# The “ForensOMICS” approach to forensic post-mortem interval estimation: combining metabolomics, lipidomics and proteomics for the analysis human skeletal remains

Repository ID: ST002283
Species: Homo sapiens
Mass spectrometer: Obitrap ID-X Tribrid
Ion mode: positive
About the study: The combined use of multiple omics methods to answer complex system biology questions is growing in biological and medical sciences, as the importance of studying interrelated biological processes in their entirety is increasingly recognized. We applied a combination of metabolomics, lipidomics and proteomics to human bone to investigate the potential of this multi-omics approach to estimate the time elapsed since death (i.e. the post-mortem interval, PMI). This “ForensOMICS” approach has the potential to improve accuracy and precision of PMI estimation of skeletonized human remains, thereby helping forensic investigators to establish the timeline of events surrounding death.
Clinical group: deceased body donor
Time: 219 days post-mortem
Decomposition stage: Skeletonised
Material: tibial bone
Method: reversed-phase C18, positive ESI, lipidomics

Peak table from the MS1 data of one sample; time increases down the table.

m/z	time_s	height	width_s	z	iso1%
407.3387	114	2.3e5	6	-	-
714.4566	114	2.0e5	6	-	-
924.1417	115	3.7e5	11	-	-
653.9317	115	2.9e5	7	-	-
587.3906	115	2.4e5	2	-	-
618.3896	115	4.8e5	5	-	-
887.6124	115	2.5e5	6	-	-
825.4206	115	1.9e5	4	-	-
761.5482	115	1.9e5	26	-	-
1009.7446	115	1.8e5	8	-	-
1169.8571	116	3.2e5	6	-	-
963.6620	116	2.5e5	2	-	-
809.4464	116	2.4e5	3	-	-
663.4619	116	2.3e5	12	-	-
877.6675	116	2.3e5	7	-	-
765.4205	116	2.3e5	6	-	-
1128.6859	117	8.7e5	3	1	69
1172.7116	117	6.4e5	4	1	74
807.4886	117	3.0e5	4	-	-
882.5713	117	3.0e5	6	1	50
812.8375	117	2.7e5	2	-	-
904.5540	117	2.7e5	5	1	59
690.9986	117	2.2e5	10	-	-
358.2965	118	3.7e5	11	-	-
356.2809	118	2.8e5	20	-	-
757.0380	118	2.0e5	11	-	-
778.0109	118	1.9e5	5	-	-
403.3701	118	1.9e5	6	-	-
640.5381	118	1.9e5	3	-	-
811.6032	118	1.9e5	6	-	-
733.4835	119	2.3e5	9	-	-
395.3647	119	2.2e5	6	-	-
755.9984	119	1.9e5	7	-	-
1084.6587	120	1.0e6	7	1	67
529.3336	120	1.0e6	4	2	69
551.8485	120	8.9e5	6	2	44
849.5614	120	7.0e5	7	1	56
478.3231	120	3.8e5	6	1	47
371.1645	120	2.5e5	6	-	-
418.3696	120	2.3e5	7	-	-
965.7202	120	2.2e5	10	-	-
667.4454	121	2.6e5	4	2	68
712.4689	122	5.7e5	6	-	-
1183.2313	122	4.7e5	7	-	-
757.5259	122	4.1e5	6	-	-
836.5909	122	3.8e5	14	-	-
752.5252	122	3.0e5	4	-	-
1193.2510	122	2.8e5	7	-	-
656.4176	122	2.8e5	4	-	-
905.6977	122	2.6e5	14	-	-
700.4434	122	2.6e5	6	-	-
733.9853	122	2.5e5	7	-	-
711.9723	122	2.3e5	7	-	-
593.0900	122	3.4e5	11	-	-
813.1712	122	3.3e5	10	-	-
558.4196	122	3.2e5	6	-	-
491.8774	122	2.7e5	8	-	-
689.4577	122	2.5e5	7	2	87
1184.7344	122	2.5e5	4	-	-
790.5528	122	2.4e5	8	-	-
584.3595	123	9.2e5	6	1	41
612.3904	123	2.1e5	4	-	-
573.4097	124	2.9e5	6	-	-
1183.7333	124	5.3e5	8	2	81
583.0770	124	2.8e5	11	-	-
540.3331	125	6.4e5	4	1	40
620.4388	125	3.8e5	9	1	33
854.5846	125	3.5e5	5	1	41
746.5274	125	2.8e5	11	-	-
551.3964	125	2.3e5	4	2	51
536.3513	125	9.1e5	4	1	28
879.6130	125	6.0e5	4	-	-
576.4122	125	5.4e5	7	1	34
800.5185	125	5.1e5	6	1	43
758.5169	125	4.9e5	6	1	44
810.5590	125	4.6e5	5	1	61
1080.7996	125	4.3e5	10	-	-
702.5016	125	4.1e5	7	-	-
793.0664	125	3.9e5	6	-	-
671.4522	125	3.6e5	6	1	64
1199.2539	125	2.8e5	8	2	84
636.4802	125	2.8e5	6	-	-
578.4388	125	2.4e5	6	-	-
817.6456	125	2.4e5	17	-	-
509.6999	125	2.4e5	3	-	-
749.5403	125	2.2e5	10	-	-
637.1163	125	2.1e5	14	-	-
558.4040	125	2.0e5	3	-	-
898.6117	125	1.9e5	7	-	-
510.3672	125	1.8e5	3	-	-
1053.7712	125	1.8e5	10	-	-
766.5336	126	5.9e5	6	1	49
1190.2395	126	5.2e5	6	2	113
607.4590	126	3.1e5	8	2	83
822.5746	126	2.8e5	6	-	-
753.5593	126	2.6e5	5	-	-
1148.2160	126	2.5e5	7	2	86
496.3073	126	2.4e5	6	-	-
563.7389	127	3.4e5	5	-	-
680.8090	127	2.1e5	4	-	-
440.3595	127	2.7e5	8	-	-
814.5325	128	8.0e5	5	1	43
722.5067	128	6.9e5	6	1	36
532.3861	128	5.5e5	7	1	21
406.2814	128	5.0e5	4	-	-
797.6142	128	5.0e5	6	-	-
549.0639	128	3.8e5	11	-	-
492.3658	128	3.8e5	11	-	-
529.3831	128	3.8e5	5	-	-
636.9819	128	3.6e5	5	-	-
536.3914	128	3.2e5	6	2	64
507.3703	128	3.2e5	5	2	34
436.4012	128	3.0e5	7	-	-
622.4414	128	2.9e5	21	-	-
1198.7525	128	2.7e5	8	-	-
908.6525	128	2.2e5	7	-	-
857.5222	128	2.2e5	5	-	-
398.3069	128	1.9e5	3	-	-
416.3176	128	1.9e5	2	-	-
488.3601	128	4.5e5	7	1	32
528.4094	128	3.8e5	11	-	-
636.4476	128	3.4e5	29	-	-
514.3777	128	3.3e5	6	2	69
945.6527	128	2.8e5	5	-	-
1147.7134	128	2.7e5	7	-	-
470.8537	128	2.3e5	9	-	-
602.4744	128	2.0e5	12	-	-
804.6061	129	2.0e5	13	-	-
678.4803	129	8.2e5	6	1	40
498.4016	129	6.2e5	6	1	30
694.5217	129	3.8e5	8	2	55
371.3285	129	3.5e5	6	-	-
738.5755	129	2.7e5	6	-	-
485.3576	129	2.6e5	9	-	-
484.3846	129	2.0e5	11	-	-
791.5950	130	3.6e5	34	-	-
864.6263	130	2.6e5	10	-	-
557.4463	131	6.9e5	8	1	23
688.4226	131	6.2e5	6	-	-
820.6005	131	4.0e5	14	-	-
399.2182	131	3.9e5	7	1	36
448.3394	131	3.7e5	14	2	46
444.3337	131	3.0e5	10	-	-
561.3983	131	3.0e5	3	-	-
902.5222	131	2.5e5	3	1	54
634.4541	131	7.2e5	5	1	31
740.5912	131	6.0e5	5	1	43
520.3568	131	5.4e5	6	1	46
695.5325	131	4.7e5	5	1	49
619.4404	131	4.3e5	5	-	-
475.2990	131	2.7e5	5	-	-
492.3257	131	2.5e5	6	-	-
777.5789	131	2.4e5	9	-	-
1155.2234	131	2.2e5	5	-	-
723.5434	131	1.9e5	6	2	86
590.4279	133	7.2e5	5	1	25
776.5745	133	6.5e5	15	-	-
828.5481	133	4.0e5	5	1	51
360.2312	133	3.9e5	3	-	-
922.6690	133	3.0e5	7	-	-
689.4255	133	2.7e5	5	-	-
913.5617	133	6.9e5	10	-	-
403.2343	133	6.9e5	4	1	26
644.3963	133	5.0e5	5	1	63
352.2530	133	3.0e5	6	-	-
835.6219	133	2.8e5	5	-	-
539.7194	133	2.5e5	14	-	-
463.3445	133	2.3e5	15	-	-
425.2162	133	2.2e5	4	-	-
497.3896	133	2.1e5	6	-	-
866.6009	133	2.0e5	7	-	-
409.3734	133	1.9e5	5	-	-
709.5493	134	2.5e5	6	1	60
754.6070	134	2.3e5	7	-	-
1122.2086	134	2.1e5	6	-	-
546.4017	135	4.0e5	6	-	-
684.4913	135	1.9e5	5	-	-
673.5305	135	7.0e5	7	1	21
846.4982	135	4.0e5	6	-	-
1121.7073	136	2.7e5	6	-	-
627.1035	137	4.0e5	6	3	97
902.1284	137	3.5e5	3	-	-
914.5651	137	3.5e5	11	-	-
656.7893	137	3.1e5	9	3	66
665.7981	137	2.6e5	4	-	-
847.5018	137	2.4e5	4	-	-
671.4649	137	1.9e5	6	-	-
612.4283	137	5.7e5	7	1	33
642.4476	137	4.0e5	6	-	-
909.6238	137	3.7e5	5	2	129
502.3753	137	3.3e5	5	1	41
641.7790	137	2.8e5	6	-	-
673.4967	137	2.8e5	2	-	-
668.9849	137	2.6e5	2	-	-
444.3487	137	2.4e5	4	-	-
735.5247	137	2.0e5	2	-	-
646.9720	137	2.0e5	14	-	-
472.3801	138	4.7e5	5	-	-
613.0971	138	3.9e5	3	-	-
931.6375	138	3.3e5	9	2	96
